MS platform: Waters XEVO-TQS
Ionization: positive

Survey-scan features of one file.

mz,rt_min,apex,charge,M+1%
834.831,9.16,1.2e8,-,-
832.911,9.16,1.2e8,-,-
832.847,9.16,1.2e8,-,-
834.767,9.16,1.1e8,-,-
834.575,9.16,1.1e8,-,-
834.703,9.16,1.1e8,-,-
834.639,9.16,1.1e8,-,-
832.719,9.16,1.1e8,-,-
832.655,9.16,1.1e8,-,-
833.167,9.16,1.1e8,-,-
832.591,9.16,1.1e8,-,-
835.215,9.16,1.1e8,-,-
809.613,9.16,1.0e8,-,-
835.343,9.16,9.7e7,-,-
833.359,9.16,8.5e7,-,-
833.615,9.16,8.4e7,-,-
820.238,9.16,7.0e7,-,-
828.238,9.19,1.3e8,-,-
761.417,9.19,1.3e8,-,-
827.982,9.19,1.3e8,-,-
827.918,9.19,1.3e8,-,-
828.302,9.19,1.3e8,-,-
810.509,9.19,1.3e8,-,-
761.481,9.19,1.3e8,-,-
827.790,9.19,1.3e8,-,-
828.366,9.19,1.2e8,-,-
761.545,9.19,1.2e8,-,-
828.430,9.19,1.2e8,-,-
810.957,9.19,1.2e8,-,-
811.085,9.19,1.2e8,-,-
787.467,9.19,1.2e8,-,-
810.573,9.19,1.2e8,-,-
810.893,9.19,1.2e8,-,-
810.701,9.19,1.1e8,-,-
810.829,9.19,1.1e8,-,-
785.611,9.19,1.1e8,-,-
811.021,9.19,1.1e8,-,-
811.149,9.19,1.1e8,-,-
811.277,9.19,1.1e8,-,-
810.637,9.19,1.1e8,-,-
810.765,9.19,1.1e8,-,-
811.213,9.19,1.1e8,-,-
811.341,9.19,1.0e8,-,-
761.609,9.19,9.8e7,-,-
761.673,9.19,9.5e7,-,-
829.006,9.19,9.2e7,-,-
761.737,9.19,8.9e7,-,-
787.211,9.23,1.3e8,-,-
827.854,9.23,1.3e8,-,-
787.339,9.23,1.3e8,-,-
827.726,9.23,1.2e8,-,-
787.403,9.23,1.2e8,-,-
608.893,9.23,1.1e8,-,-
608.765,9.23,1.1e8,-,-
787.531,9.23,1.1e8,-,-
608.701,9.23,9.7e7,-,-
609.213,9.23,9.7e7,-,-
609.149,9.23,9.4e7,-,-
787.851,9.23,9.3e7,-,-
787.915,9.23,9.2e7,-,-
787.979,9.23,8.9e7,-,-
787.723,9.23,8.7e7,-,-
787.659,9.23,8.6e7,-,-
788.107,9.23,8.6e7,-,-
787.595,9.23,8.5e7,-,-
788.235,9.23,8.1e7,-,-
764.105,9.26,1.3e8,-,-
764.233,9.26,1.3e8,-,-
763.977,9.26,1.3e8,-,-
764.169,9.26,1.3e8,-,-
763.913,9.26,1.3e8,-,-
764.041,9.26,1.3e8,-,-
764.297,9.26,1.3e8,-,-
763.849,9.26,1.2e8,-,-
763.785,9.26,1.2e8,-,-
764.361,9.26,1.2e8,-,-
764.425,9.26,1.1e8,-,-
763.721,9.26,1.1e8,-,-
848.144,9.26,8.3e7,-,-
58.833,9.40,2.1e7,-,-
58.961,9.40,2.0e7,-,-
161.625,9.40,1.6e7,-,-
58.769,9.43,1.9e7,-,-
195.932,9.43,1.3e7,-,-
154.904,9.43,1.1e7,-,-
196.124,9.43,1.0e7,-,-
195.676,9.43,1.0e7,-,-
195.612,9.43,1.0e7,-,-
472.882,9.43,9.7e6,-,-
154.648,9.43,9.2e6,-,-
195.484,9.43,9.1e6,-,-
196.188,9.43,9.1e6,-,-
195.548,9.43,8.2e6,-,-
473.074,9.43,7.7e6,-,-
226.974,9.43,7.4e6,-,-
472.754,9.43,7.4e6,-,-
164.057,9.43,7.2e6,-,-
533.047,9.43,6.9e6,-,-
268.001,9.43,6.9e6,-,-
532.791,9.43,6.1e6,-,-
196.060,9.47,1.1e7,-,-
195.740,9.47,1.1e7,-,-
195.804,9.47,1.1e7,-,-
195.868,9.47,1.1e7,-,-
154.456,9.47,9.0e6,-,-
155.032,9.47,8.9e6,-,-
195.356,9.47,6.2e6,-,-
155.224,9.47,6.0e6,-,-
173.082,9.47,5.5e6,-,-
127.766,9.47,5.5e6,-,-
172.634,9.47,5.2e6,-,-
181.787,9.47,4.9e6,-,-
269.666,9.47,4.8e6,-,-
172.762,9.47,4.7e6,-,-
55.952,9.47,4.7e6,-,-
154.712,9.50,1.3e7,-,-
58.513,9.50,1.2e7,-,-
154.776,9.50,1.1e7,-,-
155.096,9.50,1.0e7,-,-
155.160,9.50,8.0e6,-,-
269.794,9.50,5.9e6,-,-
138.967,9.50,5.8e6,-,-
98.068,9.50,5.4e6,-,-
181.851,9.50,4.8e6,-,-
127.958,9.50,4.6e6,-,-
55.568,9.50,3.2e6,-,-
181.018,9.53,3.9e7,-,-
180.954,9.53,3.9e7,-,-
180.890,9.53,3.8e7,-,-
181.082,9.53,3.7e7,-,-
180.698,9.53,3.7e7,-,-
180.762,9.53,3.6e7,-,-
181.146,9.53,3.3e7,-,-
180.442,9.53,2.5e7,-,-
181.211,9.53,2.4e7,-,-
180.378,9.53,2.3e7,-,-
58.641,9.53,1.7e7,-,-
140.247,9.53,1.6e7,-,-
139.287,9.53,1.2e7,-,-
197.084,9.53,1.1e7,-,-
196.636,9.53,1.1e7,-,-
154.968,9.53,1.1e7,-,-
181.339,9.53,1.0e7,-,-
196.572,9.53,1.0e7,-,-
138.647,9.53,7.4e6,-,-
138.711,9.53,7.2e6,-,-
138.775,9.53,6.9e6,-,-
138.583,9.53,5.5e6,-,-
128.278,9.53,4.8e6,-,-
139.159,9.53,4.6e6,-,-
97.748,9.53,4.5e6,-,-
128.214,9.53,4.2e6,-,-
142.679,9.53,3.6e6,-,-
182.043,9.53,3.5e6,-,-
56.208,9.53,3.0e6,-,-
139.671,9.57,3.8e7,-,-
139.351,9.57,2.1e7,-,-
196.956,9.57,1.4e7,-,-
196.828,9.57,1.1e7,-,-
154.840,9.57,1.1e7,-,-
140.311,9.57,9.5e6,-,-
196.508,9.57,9.0e6,-,-
139.031,9.57,6.4e6,-,-
154.328,9.57,6.0e6,-,-
138.839,9.57,5.8e6,-,-
138.903,9.57,5.6e6,-,-
139.095,9.57,5.4e6,-,-
138.455,9.57,5.2e6,-,-
138.519,9.57,4.5e6,-,-
139.607,9.60,3.6e7,-,-
155.928,9.60,1.2e7,-,-
197.148,9.60,1.0e7,-,-
197.212,9.60,8.7e6,-,-
199.004,9.60,7.8e6,-,-
155.288,9.60,7.7e6,-,-
198.812,9.60,7.6e6,-,-
156.185,9.60,6.9e6,-,-
140.631,9.60,2.9e6,-,-
200.732,9.60,2.6e6,-,-
140.695,9.60,2.5e6,-,-
197.020,9.64,1.3e7,-,-
198.748,9.64,9.6e6,-,-
196.316,9.64,7.5e6,-,-
198.556,9.64,7.0e6,-,-
197.276,9.64,5.4e6,-,-
199.260,9.64,4.2e6,-,-
197.340,9.64,4.1e6,-,-
155.544,9.67,9.4e6,-,-
198.428,9.67,4.6e6,-,-
200.988,9.67,2.5e6,-,-
267.873,9.70,1.4e6,-,-
74.194,9.74,2.1e6,-,-
160.857,9.81,1.3e6,-,-
336.615,9.87,2.1e6,-,-
118.037,9.87,1.8e6,-,-
